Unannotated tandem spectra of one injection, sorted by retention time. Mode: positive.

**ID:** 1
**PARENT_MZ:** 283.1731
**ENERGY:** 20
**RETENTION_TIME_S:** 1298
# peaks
41.0382  406
45.0333  722
55.0168  564
55.0541  999
58.0750  366
62.7970  89
71.0837  237
80.8470  89
100.7919  89
102.5002  89
125.7097  89
133.0873  544
143.1062  435
146.2783  89
149.9053  326
178.6648  89
178.9844  485
202.0451  307
215.8500  89
265.2481  455

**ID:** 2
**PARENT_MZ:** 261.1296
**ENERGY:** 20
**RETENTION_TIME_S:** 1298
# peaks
55.0158  999
56.9420  880
72.9360  131
100.9307  407
102.9474  578
113.9603  513
117.9356  513
142.0179  526
258.0808  118
261.1281  670

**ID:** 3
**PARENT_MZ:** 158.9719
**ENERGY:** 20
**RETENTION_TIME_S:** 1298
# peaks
55.9335  287
56.9416  999
70.9574  84
114.9838  77
132.0813  71
132.9043  40

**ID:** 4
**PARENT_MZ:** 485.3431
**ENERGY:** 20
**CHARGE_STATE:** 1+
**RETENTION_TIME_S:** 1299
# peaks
45.0333  216
61.0443  633
119.0507  566
135.0787  766
147.0814  549
167.1953  150
187.8693  633
209.1141  366
215.7920  500
222.8608  416
247.1992  866
247.7852  999
280.8998  682
292.8320  200
294.9965  300
315.1771  283
330.8820  666
394.8557  916
414.7753  183
423.8708  366
424.8729  583
441.3208  549

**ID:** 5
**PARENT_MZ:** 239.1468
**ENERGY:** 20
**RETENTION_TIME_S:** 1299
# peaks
45.0332  999
70.9569  65
72.9402  135
86.9512  135
89.0572  129
100.9432  153
137.0568  123
153.9553  120
164.9818  82
177.9875  65
192.0666  97
206.8226  165

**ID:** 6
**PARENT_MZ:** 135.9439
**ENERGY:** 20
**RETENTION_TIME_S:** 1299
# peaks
51.0229  999
61.2227  529
88.4366  529
111.8292  529

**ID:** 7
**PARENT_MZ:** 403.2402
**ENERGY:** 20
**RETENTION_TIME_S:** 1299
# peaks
69.8840  107
131.0124  107
151.9723  392
173.9708  595
181.1101  107
205.0145  369
208.8350  345
300.7639  107
324.0170  107
403.2415  999

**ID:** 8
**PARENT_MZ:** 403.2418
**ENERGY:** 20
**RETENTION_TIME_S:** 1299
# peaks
64.0109  92
94.8574  92
113.9953  102
118.1608  92
147.9410  510
178.0051  336
186.8148  163
200.7740  296
207.8772  275
207.8935  92
212.0476  530
245.8075  92
266.0752  377
272.8658  92
289.8526  92
319.0065  428
324.0679  92
344.9465  92
381.2335  92
382.7079  92
384.2803  245
403.2446  999

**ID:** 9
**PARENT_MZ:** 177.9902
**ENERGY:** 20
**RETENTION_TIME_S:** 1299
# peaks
41.2023  225
55.9345  949
56.9417  999
74.9513  999
76.4319  225
81.2999  225
95.3417  225
105.3877  225

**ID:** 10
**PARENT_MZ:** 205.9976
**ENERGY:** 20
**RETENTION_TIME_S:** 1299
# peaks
40.9878  592
41.0398  999
74.9512  870

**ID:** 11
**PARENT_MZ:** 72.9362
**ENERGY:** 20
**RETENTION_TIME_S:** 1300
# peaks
55.9334  999
57.9342  84
72.9357  250

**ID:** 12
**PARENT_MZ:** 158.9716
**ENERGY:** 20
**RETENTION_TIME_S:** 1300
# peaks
55.9334  711
56.9417  999
56.9642  295
59.0478  654
70.9573  281
71.9502  113
110.1518  63

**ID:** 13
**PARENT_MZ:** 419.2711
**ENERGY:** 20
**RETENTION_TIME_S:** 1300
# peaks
45.0332  854
51.9992  145
100.8645  145
137.8699  644
148.8600  532
225.0014  677
286.8281  677
290.0502  999
320.8872  612
342.3026  322
345.8814  338
352.0287  741

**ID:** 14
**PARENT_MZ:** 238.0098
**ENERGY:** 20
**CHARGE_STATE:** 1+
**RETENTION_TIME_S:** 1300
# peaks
45.0331  999
55.0531  142
55.9343  260
89.0585  129
102.9450  83
115.9551  54
121.0624  234
125.0008  78
130.9418  115
139.0268  153
146.9726  115
177.0445  81
206.9932  83

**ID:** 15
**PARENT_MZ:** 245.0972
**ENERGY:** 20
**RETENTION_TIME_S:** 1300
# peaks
42.0133  143
43.0553  999
58.0646  809
72.9362  555
109.0953  143
135.9293  729
146.9731  444
164.9834  143
203.9127  745
204.9785  444

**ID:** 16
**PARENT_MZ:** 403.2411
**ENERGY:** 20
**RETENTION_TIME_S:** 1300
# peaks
140.9164  97
218.8435  408
243.9309  129
276.7427  97
295.8058  129
297.8922  354
302.9786  644
315.9193  290
343.2174  344
366.0648  97
403.2432  999

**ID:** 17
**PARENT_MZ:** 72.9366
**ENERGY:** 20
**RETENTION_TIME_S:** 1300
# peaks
55.9176  125
55.9347  999
55.9441  279
56.9335  240
72.9372  893

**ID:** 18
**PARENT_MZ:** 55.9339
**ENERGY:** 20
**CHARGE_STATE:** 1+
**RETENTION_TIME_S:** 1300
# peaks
55.9331  999

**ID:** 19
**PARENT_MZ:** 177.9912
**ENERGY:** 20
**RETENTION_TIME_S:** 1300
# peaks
55.3052  237
55.9344  999
58.2252  237
112.4866  237
116.4178  237
116.5094  237

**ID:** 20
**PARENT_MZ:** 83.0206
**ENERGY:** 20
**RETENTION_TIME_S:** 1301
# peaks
51.3191  999
70.1286  999

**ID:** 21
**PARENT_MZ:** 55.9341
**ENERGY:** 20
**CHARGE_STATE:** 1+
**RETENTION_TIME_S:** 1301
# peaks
55.9338  999

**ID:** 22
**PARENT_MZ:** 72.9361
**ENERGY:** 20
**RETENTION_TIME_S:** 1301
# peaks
55.9337  999
57.9365  170
72.9373  151

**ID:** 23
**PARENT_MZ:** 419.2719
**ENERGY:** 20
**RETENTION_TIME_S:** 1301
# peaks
41.0388  251
61.0383  351
242.1911  60
255.7551  139
274.2071  60
284.2635  165
310.7593  60
320.9090  430
341.2302  126
408.1075  60
419.2757  999

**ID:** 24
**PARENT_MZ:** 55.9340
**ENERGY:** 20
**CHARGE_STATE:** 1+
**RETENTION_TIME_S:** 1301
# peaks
55.8019  12
55.9338  999

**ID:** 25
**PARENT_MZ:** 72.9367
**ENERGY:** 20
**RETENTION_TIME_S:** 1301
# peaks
55.9345  999
56.9345  390
59.5349  64
72.9358  545

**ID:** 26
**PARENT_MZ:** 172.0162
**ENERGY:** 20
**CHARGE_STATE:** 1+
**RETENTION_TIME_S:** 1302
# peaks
45.9098  999
76.1670  204
101.5128  204
108.9050  204
158.7488  204
161.8051  204

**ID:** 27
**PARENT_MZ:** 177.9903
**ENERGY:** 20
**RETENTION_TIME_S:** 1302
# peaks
54.0073  166
55.9333  703
70.9556  204
77.0791  166
86.9725  721
113.9616  999
139.0310  666
149.0113  629

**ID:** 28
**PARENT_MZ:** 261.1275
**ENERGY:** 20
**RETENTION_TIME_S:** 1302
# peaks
55.9336  999
56.9424  476
70.9420  244
71.0850  440
72.9377  458
102.9466  214
118.9415  119
128.9628  226
135.9456  155
141.9548  71
158.9729  238
167.8382  54
172.0113  214
178.9970  196
187.8560  178
202.8258  54
205.8815  178
227.8205  54
261.1281  529

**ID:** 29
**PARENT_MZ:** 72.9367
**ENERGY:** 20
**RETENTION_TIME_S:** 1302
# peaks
45.0332  198
55.9076  51
55.9343  999
57.7464  46
72.9366  385

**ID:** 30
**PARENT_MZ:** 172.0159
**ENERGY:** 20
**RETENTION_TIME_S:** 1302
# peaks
44.9910  948
49.4538  152
53.9383  677
55.9334  999
78.6268  152
135.3802  152

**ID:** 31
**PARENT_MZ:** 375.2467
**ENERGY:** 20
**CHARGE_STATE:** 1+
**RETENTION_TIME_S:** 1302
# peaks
74.9522  63
79.9746  15
160.9268  83
193.8967  56
210.0838  15
249.1096  23
285.7677  15
357.8835  15
362.2610  65
375.2462  999

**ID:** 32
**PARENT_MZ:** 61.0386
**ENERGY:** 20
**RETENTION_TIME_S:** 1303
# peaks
52.4376  999
58.4508  999

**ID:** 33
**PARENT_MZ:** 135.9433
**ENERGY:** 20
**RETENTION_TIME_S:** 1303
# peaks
60.9563  999
84.9220  360
85.0959  360
102.0075  360
128.0323  360

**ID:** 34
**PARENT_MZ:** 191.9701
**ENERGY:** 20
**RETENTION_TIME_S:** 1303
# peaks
63.2524  999
92.7990  999

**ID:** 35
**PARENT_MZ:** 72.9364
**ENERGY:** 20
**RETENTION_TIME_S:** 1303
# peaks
53.7546  37
55.9335  999
72.9364  792

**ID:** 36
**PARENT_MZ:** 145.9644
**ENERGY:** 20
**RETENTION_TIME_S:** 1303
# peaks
54.0893  230
115.0551  999

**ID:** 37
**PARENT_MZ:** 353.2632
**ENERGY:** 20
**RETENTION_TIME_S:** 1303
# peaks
45.0324  999
60.0440  597
71.0828  253
83.0208  939
117.9372  745
213.8731  686
227.1231  611
228.8731  641
240.8799  567
248.8180  134
252.9984  775
254.7235  134
260.9139  507
261.8084  134
309.0269  253
324.9241  194
353.2665  462

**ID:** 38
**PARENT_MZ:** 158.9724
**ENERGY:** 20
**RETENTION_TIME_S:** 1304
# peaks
44.0067  264
55.9333  936
55.9465  408
56.9423  999
70.9614  157
71.9568  264
72.9369  220

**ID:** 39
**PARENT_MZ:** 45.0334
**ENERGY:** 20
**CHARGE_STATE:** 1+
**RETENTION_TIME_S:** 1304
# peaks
43.1187  999

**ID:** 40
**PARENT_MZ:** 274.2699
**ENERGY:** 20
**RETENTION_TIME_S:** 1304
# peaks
42.0336  346
54.0326  459
55.0166  298
55.9344  314
56.9418  435
99.0856  72
114.9625  346
120.9520  266
130.9746  370
132.9532  435
133.9828  370
152.9337  298
156.9754  354
164.9365  177
176.9798  298
189.9903  379
202.8919  193
212.9980  362
267.0657  72
274.2700  999

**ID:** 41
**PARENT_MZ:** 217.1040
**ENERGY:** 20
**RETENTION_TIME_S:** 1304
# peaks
54.9456  423
55.9333  999
56.9418  461
56.9500  307
70.0628  69
70.9566  184
70.9827  261
72.9349  384
114.9929  277
134.0954  384
158.9720  661
217.1006  315

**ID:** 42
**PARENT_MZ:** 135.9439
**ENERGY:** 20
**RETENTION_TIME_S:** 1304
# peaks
72.9366  999
73.4954  214
76.5199  214

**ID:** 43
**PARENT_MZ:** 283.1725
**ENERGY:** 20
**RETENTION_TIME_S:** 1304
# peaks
43.0178  150
43.0536  240
45.0333  999
45.0393  295
45.3700  63
46.0643  232
55.0539  547
57.0690  244
58.1916  35
68.9619  197
73.0553  130
114.0895  106
128.1048  169
162.8444  35
201.8642  130
220.9994  67
233.6842  35
257.5004  35

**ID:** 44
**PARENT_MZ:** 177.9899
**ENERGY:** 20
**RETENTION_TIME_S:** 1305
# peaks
51.0213  321
55.9340  999
69.0326  250
82.9035  64
89.9803  64

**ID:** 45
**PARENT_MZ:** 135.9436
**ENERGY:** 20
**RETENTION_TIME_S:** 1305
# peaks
74.0219  999
103.4332  999
106.7993  999
110.7332  999

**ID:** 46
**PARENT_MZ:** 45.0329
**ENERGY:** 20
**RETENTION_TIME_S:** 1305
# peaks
40.7937  999

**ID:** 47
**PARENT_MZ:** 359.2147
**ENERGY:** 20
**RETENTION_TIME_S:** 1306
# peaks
55.0528  799
55.9334  200
84.9380  771
146.8608  571
150.9345  371
155.9830  671
195.2515  128
198.9608  657
218.8789  371
228.9476  257
279.0453  442
294.8806  999
331.4003  128

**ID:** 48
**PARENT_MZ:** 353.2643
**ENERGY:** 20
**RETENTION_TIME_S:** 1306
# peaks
72.9369  999
144.8622  483
171.9621  150
172.8616  516
194.9003  150
205.0101  599
208.8826  916
218.8664  566
228.9431  300
230.0369  183
233.8999  566
237.7672  150
237.8787  682
260.8832  649
281.8040  849
289.2054  150
302.1393  150
306.0642  150
327.1596  450

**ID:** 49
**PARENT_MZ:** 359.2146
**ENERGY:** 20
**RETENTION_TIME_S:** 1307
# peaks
55.9341  721
55.9429  113
57.0686  999
147.9311  93
148.9233  381
182.9258  422
235.9246  299
266.8813  422
281.7276  93
336.3831  93

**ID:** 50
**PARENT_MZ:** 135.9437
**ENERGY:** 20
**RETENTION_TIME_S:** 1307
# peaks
58.5013  166
82.5204  166
93.0260  999

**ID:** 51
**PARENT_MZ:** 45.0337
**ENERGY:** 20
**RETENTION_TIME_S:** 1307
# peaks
41.1427  999

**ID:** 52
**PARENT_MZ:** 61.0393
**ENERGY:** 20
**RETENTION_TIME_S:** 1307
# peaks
43.9828  999

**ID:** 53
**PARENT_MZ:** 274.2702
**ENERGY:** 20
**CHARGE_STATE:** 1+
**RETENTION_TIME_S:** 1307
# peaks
41.0377  343
70.9576  284
80.1138  53
90.9475  254
134.9583  148
158.9701  236
174.0314  343
183.0826  53
194.9899  248
249.1107  53
255.2057  319
262.9973  53
274.2712  999

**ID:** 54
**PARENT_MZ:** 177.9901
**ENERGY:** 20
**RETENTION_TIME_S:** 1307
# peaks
40.7254  103
49.5721  425
55.9337  999
71.6717  103
71.9510  471
109.3483  103
131.0016  368
143.5576  103
158.3806  103

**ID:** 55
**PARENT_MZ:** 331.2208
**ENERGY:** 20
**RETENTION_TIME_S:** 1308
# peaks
41.0423  546
43.0529  613
55.9344  706
57.0691  400
61.0384  586
126.0883  666
145.9628  666
147.9789  400
172.9469  639
177.9885  533
199.9261  613
206.9152  413
207.8732  866
210.9621  453
228.9423  759
245.9573  466
269.9868  493
289.0337  400
292.8730  453
304.0106  559
314.2713  480
331.2201  999

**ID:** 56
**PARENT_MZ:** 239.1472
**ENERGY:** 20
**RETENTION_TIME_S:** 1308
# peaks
43.0176  140
44.0211  170
45.0333  999
55.9336  165
72.9349  137
147.9561  96
164.9846  121
177.9885  69
178.9993  58

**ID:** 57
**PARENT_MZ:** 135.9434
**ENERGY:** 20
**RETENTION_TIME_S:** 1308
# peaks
44.9901  999
72.9359  549
77.5684  225

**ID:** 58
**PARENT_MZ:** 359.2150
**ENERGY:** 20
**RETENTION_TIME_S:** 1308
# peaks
184.9438  999
198.0369  848
239.9025  886
260.9119  641

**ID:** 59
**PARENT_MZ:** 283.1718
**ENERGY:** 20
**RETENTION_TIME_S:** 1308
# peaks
41.0379  218
41.5034  60
44.0118  349
44.3242  49
45.0331  999
55.0520  251
55.9324  246
57.0690  229
70.0732  366
94.0296  235
191.3227  49
207.0076  142

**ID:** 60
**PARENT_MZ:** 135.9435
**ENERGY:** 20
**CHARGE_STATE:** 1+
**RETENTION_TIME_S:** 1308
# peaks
55.4713  140
55.9345  999
71.5320  140
72.9373  578

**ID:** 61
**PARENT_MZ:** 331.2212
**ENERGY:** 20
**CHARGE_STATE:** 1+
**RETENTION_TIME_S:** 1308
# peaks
55.9329  656
148.9855  260
152.9085  458
160.9629  416
165.8962  198
168.9230  999
174.0314  437
187.8343  94
201.9202  510
204.9445  416
208.0930  94
208.9529  395
210.9662  500
216.9408  291
235.9596  375
241.9541  479
272.2015  94
284.8651  94
290.8114  94
313.2780  385
319.9782  94

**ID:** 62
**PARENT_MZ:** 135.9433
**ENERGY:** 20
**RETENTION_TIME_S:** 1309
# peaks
40.4871  999
51.9788  999
62.4934  999
80.5308  999

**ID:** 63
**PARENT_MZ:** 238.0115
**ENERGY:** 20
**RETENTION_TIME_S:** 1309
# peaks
45.0338  999
45.0437  320
55.1347  70
55.9336  265
56.9420  375
70.4739  70
75.7328  70
86.9522  101
112.9658  476
114.2035  70
115.2135  70
129.9653  445
139.6264  70
146.9731  156
150.5057  70
163.9737  250
177.9934  265
178.9627  250
224.3560  70

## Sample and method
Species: Homo sapiens
MS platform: Bruker TIMS tof MS
Preparation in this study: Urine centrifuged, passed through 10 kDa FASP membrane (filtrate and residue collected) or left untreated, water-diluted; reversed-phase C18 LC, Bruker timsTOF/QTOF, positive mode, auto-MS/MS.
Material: urine
Extract: FASP residue (concentrate)
Run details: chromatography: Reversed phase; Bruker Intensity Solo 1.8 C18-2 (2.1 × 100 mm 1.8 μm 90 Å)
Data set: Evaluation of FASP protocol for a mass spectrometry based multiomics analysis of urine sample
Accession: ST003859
